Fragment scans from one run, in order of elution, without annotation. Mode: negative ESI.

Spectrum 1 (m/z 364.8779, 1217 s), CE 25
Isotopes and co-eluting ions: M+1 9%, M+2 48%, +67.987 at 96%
92.9266;999,102.9555;738,170.9429;132,228.9030;229,316.8656;121,319.7013;121

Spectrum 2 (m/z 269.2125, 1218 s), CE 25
79.9684;65,92.9261;248,94.9233;146,149.0957;99,251.2447;68,269.2127;999

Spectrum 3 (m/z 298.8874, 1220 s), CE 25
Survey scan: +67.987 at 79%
77.1025;59,77.9166;58,94.9237;999,102.9550;239,104.9521;175,167.0362;67,262.8946;63

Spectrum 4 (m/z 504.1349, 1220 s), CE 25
219.1671;228,231.9314;539,316.0758;221,458.1278;999

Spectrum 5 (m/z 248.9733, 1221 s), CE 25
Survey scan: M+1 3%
112.9843;5,248.9732;999

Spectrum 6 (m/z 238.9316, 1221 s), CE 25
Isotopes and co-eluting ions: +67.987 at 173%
91.1044;37,102.9555;999,112.9840;106,195.1387;97

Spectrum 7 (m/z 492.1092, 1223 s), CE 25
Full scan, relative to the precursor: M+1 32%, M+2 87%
115.9489;93,175.1715;86,220.8534;262,456.1320;999,463.5249;91,492.1104;343

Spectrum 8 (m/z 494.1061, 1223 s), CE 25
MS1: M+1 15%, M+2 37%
135.0002;109,221.9026;129,222.8492;116,231.9317;129,456.1318;366,458.1283;999,494.1061;532

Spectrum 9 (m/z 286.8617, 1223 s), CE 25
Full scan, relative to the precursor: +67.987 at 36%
77.2356;53,92.9266;999,97.4751;129,97.4816;143,102.6517;61,121.7963;70,151.1257;62,196.1887;65

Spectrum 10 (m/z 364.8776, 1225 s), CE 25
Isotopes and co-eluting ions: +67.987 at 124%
92.9266;999,102.9555;858,138.0177;162,228.9024;218,232.2920;166

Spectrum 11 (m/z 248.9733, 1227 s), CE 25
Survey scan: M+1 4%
112.9843;10,248.9732;999

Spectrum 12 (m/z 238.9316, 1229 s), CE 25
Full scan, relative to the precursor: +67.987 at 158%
76.9224;34,79.0473;32,102.9555;999,112.9840;106,163.8873;32,164.8942;41,206.9418;67,230.1441;39

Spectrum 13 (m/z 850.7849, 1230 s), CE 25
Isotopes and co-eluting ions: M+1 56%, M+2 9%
102.9555;498,112.9844;438,170.9435;189,171.0974;107,180.9734;187,211.8309;91,238.9315;999,241.7338;94,248.9603;397,306.9195;883,316.9478;327,337.0603;103,362.1563;98,374.9063;620,442.8948;289

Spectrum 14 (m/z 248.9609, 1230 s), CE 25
112.9844;999

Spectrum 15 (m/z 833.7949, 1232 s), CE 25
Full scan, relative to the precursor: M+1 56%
82.9751;59,156.1495;127,176.8345;41,364.1198;42,442.6924;38,515.4465;53,734.7620;938,746.7634;999,787.7856;149

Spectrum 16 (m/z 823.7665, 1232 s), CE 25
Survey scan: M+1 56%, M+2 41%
112.9843;999,230.1642;856,371.1585;688,372.0684;723,578.7184;752,603.8597;639

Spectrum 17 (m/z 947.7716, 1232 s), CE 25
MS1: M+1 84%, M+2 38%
100.9324;269,112.9841;33,115.9195;999,158.9747;754

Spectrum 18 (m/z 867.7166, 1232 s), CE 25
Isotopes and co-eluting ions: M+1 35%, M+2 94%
78.9174;999,80.9148;55,112.9839;69,129.9752;41,435.4667;30,643.9926;31,721.4824;34

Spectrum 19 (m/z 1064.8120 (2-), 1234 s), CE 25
82.7521;86,88.2956;75,97.4797;286,97.6071;102,112.9844;682,180.9729;177,184.1537;88,248.9605;951,303.5565;101,316.9480;999,341.3692;95,384.9357;915,452.9249;658,520.9095;537,588.8964;428,656.8875;159,660.9512;94,1350.2404;120,1828.8887;148

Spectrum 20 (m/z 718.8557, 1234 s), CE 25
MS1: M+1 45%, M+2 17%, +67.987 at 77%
76.0866;80,81.9561;81,125.9816;79,174.9555;524,190.2382;91,242.9432;999,310.9314;436,378.9199;202,508.0454;96

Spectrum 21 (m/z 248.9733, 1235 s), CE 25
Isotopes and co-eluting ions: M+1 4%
112.9843;38,248.9732;999

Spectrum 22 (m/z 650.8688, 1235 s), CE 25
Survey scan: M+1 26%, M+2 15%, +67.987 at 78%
97.0730;68,174.9553;613,242.9435;999,310.9319;235,378.9189;118

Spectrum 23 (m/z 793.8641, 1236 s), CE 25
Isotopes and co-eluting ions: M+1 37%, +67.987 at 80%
104.0389;128,112.9844;999,180.9724;196,248.9611;833,249.9634;330,316.9476;416,317.9519;246,384.9324;170

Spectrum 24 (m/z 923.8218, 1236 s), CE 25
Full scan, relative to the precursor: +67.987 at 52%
112.9843;999,121.8603;200,242.9423;217,248.9595;331,428.6779;207,453.0637;200

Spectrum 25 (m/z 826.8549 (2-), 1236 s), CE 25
97.4758;729,97.4826;217,112.9841;999,180.9731;212,204.9007;171,248.9609;579,316.9476;350,544.0385;157,936.0698;169,1216.0917;187

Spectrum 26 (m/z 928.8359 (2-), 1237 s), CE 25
91.3112;45,97.4756;151,97.4824;69,108.9597;45,112.9843;504,119.7209;41,169.4871;42,180.9725;123,227.8638;47,245.2439;42,248.9603;978,254.8081;61,316.9479;999,384.9348;623,452.8648;91,452.9212;428,484.9184;57,520.9120;284,588.8990;93,694.5762;49,698.6765;45,959.4354;50,1076.9612;53,1117.1248;45,1658.6917;57

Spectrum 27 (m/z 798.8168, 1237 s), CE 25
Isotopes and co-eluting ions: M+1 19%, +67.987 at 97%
90.1148;67,112.9842;145,211.2033;68,254.9169;390,322.9041;999,390.8917;765,458.8799;540,526.8687;347

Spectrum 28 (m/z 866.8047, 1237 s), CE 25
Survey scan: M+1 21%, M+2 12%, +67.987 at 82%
112.9844;206,153.1361;80,238.9327;98,254.9172;345,322.9045;999,390.8910;879,458.8797;862,526.8682;584,594.8537;91,596.5247;75

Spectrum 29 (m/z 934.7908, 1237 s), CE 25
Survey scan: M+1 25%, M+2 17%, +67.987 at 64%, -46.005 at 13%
112.9843;343,198.0173;104,238.9323;101,254.9184;194,266.7072;89,322.9051;878,390.8929;999,458.8802;917,526.8653;779,594.8558;430,703.6565;101,710.9779;118,913.0045;123

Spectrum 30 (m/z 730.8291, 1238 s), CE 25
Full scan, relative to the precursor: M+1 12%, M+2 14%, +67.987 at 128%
102.9552;75,112.9847;157,186.9283;73,238.9311;98,254.9172;513,322.9047;999,390.8918;694,458.8782;358,531.5079;63,575.6945;189

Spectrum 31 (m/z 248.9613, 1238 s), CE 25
112.9844;999

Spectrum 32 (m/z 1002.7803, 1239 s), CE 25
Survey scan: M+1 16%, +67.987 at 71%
112.9843;365,322.9045;903,390.8932;996,458.8782;999,495.4524;178,526.8665;977,594.8537;536

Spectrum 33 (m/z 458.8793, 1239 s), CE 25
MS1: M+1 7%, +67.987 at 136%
186.9290;188,254.9167;999,322.9052;199,370.0877;31

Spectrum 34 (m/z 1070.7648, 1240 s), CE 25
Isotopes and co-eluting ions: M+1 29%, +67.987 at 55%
112.9843;632,237.2341;260,248.9599;311,319.9194;318,322.9030;544,390.8926;368,458.8790;999,526.8666;356,594.8574;616,637.0166;294,804.2366;262,854.5759;334,893.6426;364,936.4148;397

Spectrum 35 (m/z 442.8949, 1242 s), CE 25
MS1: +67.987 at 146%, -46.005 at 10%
90.8758;165,102.9554;999,112.9839;176,199.9638;186,223.2148;148,238.9310;281,317.3649;188

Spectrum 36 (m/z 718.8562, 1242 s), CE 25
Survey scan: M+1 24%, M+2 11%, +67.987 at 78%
112.9837;240,174.9555;805,242.9438;999,310.9304;476,378.9180;339,487.4911;188,586.8992;182

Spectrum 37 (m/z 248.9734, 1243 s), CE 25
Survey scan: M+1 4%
112.9843;28,248.9732;999

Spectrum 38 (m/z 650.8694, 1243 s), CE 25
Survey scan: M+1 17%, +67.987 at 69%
129.9837;107,146.0360;114,174.9554;724,188.1221;110,201.1944;121,242.9435;999,310.9308;276,378.9188;130,505.4678;117

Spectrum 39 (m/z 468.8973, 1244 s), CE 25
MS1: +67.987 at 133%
112.9845;999,180.1551;151,180.9723;212,224.2138;200,281.6905;185,327.1714;189

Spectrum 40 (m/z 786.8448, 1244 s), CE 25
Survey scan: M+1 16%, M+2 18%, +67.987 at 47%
174.9552;541,242.9436;999,295.2716;184,310.9319;411,378.9169;303,575.7573;785,576.5099;234,689.1501;235,743.9693;244

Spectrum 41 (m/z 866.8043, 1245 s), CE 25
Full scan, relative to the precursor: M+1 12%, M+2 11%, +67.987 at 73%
170.8490;121,322.9048;771,390.8920;999,458.8213;181,458.8788;809,526.8679;456,629.6849;145

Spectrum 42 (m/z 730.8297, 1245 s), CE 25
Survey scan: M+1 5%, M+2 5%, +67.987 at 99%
86.1223;101,112.9839;134,148.1893;103,254.9174;655,322.9041;999,390.8926;739,458.8798;373,545.1572;117

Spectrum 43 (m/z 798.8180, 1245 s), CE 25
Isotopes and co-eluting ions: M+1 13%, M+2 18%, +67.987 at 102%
112.9840;294,238.9333;165,254.9175;469,287.8848;146,322.9033;999,390.8427;133,390.8898;771,458.8805;524,526.8696;213,552.0322;148

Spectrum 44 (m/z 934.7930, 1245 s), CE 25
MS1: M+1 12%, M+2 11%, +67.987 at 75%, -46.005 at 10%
112.9841;566,322.9052;979,336.2061;202,351.1749;203,390.8916;931,458.8793;824,526.8652;999,533.7524;210,656.4779;202,685.0903;238

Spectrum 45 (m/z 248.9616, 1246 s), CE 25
112.9843;999

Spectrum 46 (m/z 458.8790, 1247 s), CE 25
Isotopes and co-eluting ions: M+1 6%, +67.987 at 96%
86.9442;51,186.9290;223,254.9168;999,322.8418;48,322.9049;234

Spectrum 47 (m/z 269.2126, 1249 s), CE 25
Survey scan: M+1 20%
97.2706;144,97.4805;183,160.7599;143,206.7010;112,269.2122;999

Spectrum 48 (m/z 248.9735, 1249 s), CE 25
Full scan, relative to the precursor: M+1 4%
112.9843;28,248.9731;999

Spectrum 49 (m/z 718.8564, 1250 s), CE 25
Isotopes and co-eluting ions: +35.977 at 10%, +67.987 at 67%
129.0014;185,174.9557;603,242.9429;999,250.8864;194,310.9292;433,380.0020;201,463.0852;181

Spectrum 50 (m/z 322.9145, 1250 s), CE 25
117.9343;69,186.9291;999,186.9411;351,187.0533;69,254.9198;711

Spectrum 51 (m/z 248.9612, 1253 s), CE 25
112.9844;999

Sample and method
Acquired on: Thermo Q Exactive Orbitrap
Study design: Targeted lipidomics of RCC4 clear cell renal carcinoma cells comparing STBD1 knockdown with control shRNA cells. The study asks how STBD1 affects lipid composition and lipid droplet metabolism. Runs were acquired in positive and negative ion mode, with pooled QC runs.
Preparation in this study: Cell pellets extracted with methanol-chloroform, organic phase dried and reconstituted in 50% isopropanol/acetonitrile; reversed-phase C18 UPLC (CSH), Q Exactive Orbitrap, DDA, positive and negative modes.
Method: negative ion mode
Run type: pooled QC
Run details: sample source: Renal cancer cells (RCC4) Factor Value[Ion; chromatography: Reversed phase; ACQUITY UPLC CSH C18 (150 x 2.1mm,1.7um)
Title: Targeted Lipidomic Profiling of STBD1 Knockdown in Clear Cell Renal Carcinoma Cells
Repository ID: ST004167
